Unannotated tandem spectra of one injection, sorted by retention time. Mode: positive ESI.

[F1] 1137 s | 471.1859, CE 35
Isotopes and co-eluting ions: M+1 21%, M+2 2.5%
strong (>30%): 461.890 453.170 342.058 223.069
medium (5-30%): 462.837 435.203 427.196 426.492 413.366 400.860 378.363 309.259 308.255 293.242 271.264 238.899 179.080 165.053
weak (<5%): 449.490 424.041 391.325 339.054

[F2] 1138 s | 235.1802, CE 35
strong (>30%): 86.062
medium (5-30%): 87.113

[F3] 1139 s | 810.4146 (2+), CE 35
strong (>30%): 1164.583 737.002 736.285 680.629 679.830
medium (5-30%): 1222.439 1221.530 1166.471 1165.600 1066.489 1065.472 994.321 794.046 793.202 789.135 788.116 727.552 723.013 722.404 666.529 665.878 456.189

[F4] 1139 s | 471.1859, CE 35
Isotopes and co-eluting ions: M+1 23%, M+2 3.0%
strong (>30%): 461.755 453.077 342.025 222.974
medium (5-30%): 462.493 435.316 425.273 413.293 396.070 394.962 391.444 373.315 345.135 309.137 308.150 290.322 273.066 259.246 205.207 179.115
weak (<5%): 339.296 149.006

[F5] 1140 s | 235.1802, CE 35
strong (>30%): 86.020
medium (5-30%): 87.056

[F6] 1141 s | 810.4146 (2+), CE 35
strong (>30%): 737.057 736.345 680.061
medium (5-30%): 1222.509 1221.553 1166.597 1165.572 1164.500 1066.452 1065.417 994.363 793.624 792.873 788.035 727.708 723.011 722.397 681.004 666.100 308.250
weak (<5%): 728.549 456.170

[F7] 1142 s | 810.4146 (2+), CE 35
strong (>30%): 1164.464 737.045 736.330 680.586 679.833
medium (5-30%): 1222.536 1221.471 1166.454 1165.449 1066.511 1065.447 994.430 793.590 792.775 788.618 787.831 728.111 722.624 666.200
weak (<5%): 780.272 723.541 308.227

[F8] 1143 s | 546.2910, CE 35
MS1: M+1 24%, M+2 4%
strong (>30%): 533.008 529.191 528.224 527.329 519.394 509.465 498.323 496.712 488.333 482.380 456.159 433.348 414.780 404.809 384.336 383.681 367.111 366.453 349.238 331.049 321.664 303.246

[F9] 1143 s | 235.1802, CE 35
strong (>30%): 86.063
medium (5-30%): 87.061

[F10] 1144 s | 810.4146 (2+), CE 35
strong (>30%): 1164.457 737.057 736.294 680.514 679.765
medium (5-30%): 1222.578 1221.515 1166.504 1165.461 1066.484 1065.424 994.407 793.583 788.569 787.733 727.698 722.608 666.102 456.178 308.194
weak (<5%): 1223.493 666.958

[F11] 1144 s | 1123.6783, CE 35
strong (>30%): 1065.576
medium (5-30%): 1105.635 994.529
weak (<5%): 1095.604 1066.639 1037.496 863.324

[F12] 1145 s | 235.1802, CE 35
strong (>30%): 86.029
medium (5-30%): 87.048

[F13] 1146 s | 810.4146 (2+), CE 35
strong (>30%): 1164.518 737.041 736.324 680.407 679.773
medium (5-30%): 1222.536 1221.456 1165.523 1066.486 1065.403 994.336 794.084 793.219 788.616 787.801 727.625 722.629 681.075 666.590 665.920
weak (<5%): 1166.534 308.262

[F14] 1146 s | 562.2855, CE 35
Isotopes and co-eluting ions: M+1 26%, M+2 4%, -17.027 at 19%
strong (>30%): 382.963 382.330 365.182 347.040
medium (5-30%): 549.969 548.660 544.523 533.523 399.988 364.307 329.195 319.299 318.680 301.133 283.211 240.997
weak (<5%): 540.360 531.337 506.066 475.078 443.236 307.743

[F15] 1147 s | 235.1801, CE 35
strong (>30%): 86.050
medium (5-30%): 87.065

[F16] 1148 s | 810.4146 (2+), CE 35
strong (>30%): 1164.538 737.118 736.301 680.022
medium (5-30%): 1222.478 1221.447 1165.507 1066.466 1065.359 994.429 793.101 788.623 787.782 727.663 722.645 681.017 666.053
weak (<5%): 1223.589 1166.440 794.030 666.997 308.179

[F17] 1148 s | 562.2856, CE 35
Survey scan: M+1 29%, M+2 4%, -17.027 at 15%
strong (>30%): 382.793 365.160 346.991 318.892
medium (5-30%): 548.765 544.869 544.027 400.340 381.880 329.193 308.024 300.979
weak (<5%): 553.440 533.449 506.369 474.849 423.218 399.107 320.165 305.178 283.110 179.088

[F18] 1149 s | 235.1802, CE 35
strong (>30%): 86.020
medium (5-30%): 87.089

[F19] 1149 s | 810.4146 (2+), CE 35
strong (>30%): 736.544 680.063
medium (5-30%): 1222.566 1221.539 1165.487 1164.496 1066.513 1065.371 793.343 788.092 737.470 728.202 723.249 722.405 681.023 666.062
weak (<5%): 995.372 994.417 794.028 788.940 735.898 666.905

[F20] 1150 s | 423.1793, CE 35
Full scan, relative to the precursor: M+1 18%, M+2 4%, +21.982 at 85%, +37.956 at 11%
strong (>30%): 405.217 293.159
medium (5-30%): 378.124 237.060

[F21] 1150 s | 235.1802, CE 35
strong (>30%): 85.997
medium (5-30%): 87.039

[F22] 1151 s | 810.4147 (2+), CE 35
strong (>30%): 737.066 736.437 680.492 679.800
medium (5-30%): 1222.597 1221.490 1165.527 1164.524 1066.441 1065.423 994.497 794.096 793.203 788.005 727.623 722.638 666.086
weak (<5%): 1166.512 788.862 728.380 666.927 308.248

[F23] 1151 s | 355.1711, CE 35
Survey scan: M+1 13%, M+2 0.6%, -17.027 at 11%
strong (>30%): 176.062 132.113
medium (5-30%): 336.712
weak (<5%): 309.736 192.903

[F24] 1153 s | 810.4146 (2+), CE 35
strong (>30%): 737.054 736.332 680.538 679.855
medium (5-30%): 1222.537 1221.481 1165.495 1164.502 1066.428 1065.424 994.370 794.042 788.093 727.766 723.102 722.324 666.089
weak (<5%): 793.422 792.763 789.033 671.803 308.265

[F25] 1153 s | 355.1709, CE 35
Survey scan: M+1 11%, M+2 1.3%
strong (>30%): 337.652 175.929
medium (5-30%): 336.847 132.046
weak (<5%): 309.916 192.937

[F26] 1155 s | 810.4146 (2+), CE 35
strong (>30%): 736.502 680.488 679.829
medium (5-30%): 1222.462 1221.447 1165.492 1164.455 1065.398 994.385 793.119 788.130 737.439 722.544 666.015
weak (<5%): 1166.496 1066.412 789.098 728.441 727.660 723.523 681.758 667.034

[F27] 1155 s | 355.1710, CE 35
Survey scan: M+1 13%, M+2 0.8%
strong (>30%): 175.877 132.113
weak (<5%): 334.719 310.024 193.114 155.205

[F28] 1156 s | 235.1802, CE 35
strong (>30%): 86.010
medium (5-30%): 87.128

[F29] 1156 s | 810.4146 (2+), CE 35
strong (>30%): 736.543 680.031
medium (5-30%): 1221.522 1165.516 1164.488 1065.394 793.192 788.068 737.459 723.111 722.414 681.017 666.562 665.850
weak (<5%): 1222.482 1166.605 1066.448 994.360 794.164 788.952 728.031 308.247

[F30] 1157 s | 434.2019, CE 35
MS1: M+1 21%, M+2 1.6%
strong (>30%): 416.091 303.197 267.880
medium (5-30%): 417.016 415.187 414.404 389.404 374.359 373.028 371.335 370.354 352.684 309.027 285.290 273.043 271.127 267.269 253.947 227.156 209.195 139.047 107.146

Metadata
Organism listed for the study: Cucurbita maxima
Acquired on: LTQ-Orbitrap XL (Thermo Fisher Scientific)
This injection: tissue: fruit; organism: Cucurbita maxima; treatment: raw; isolate: KDRI2022_SE67_CM0001
Study: LC-MS analysis of boiled squash
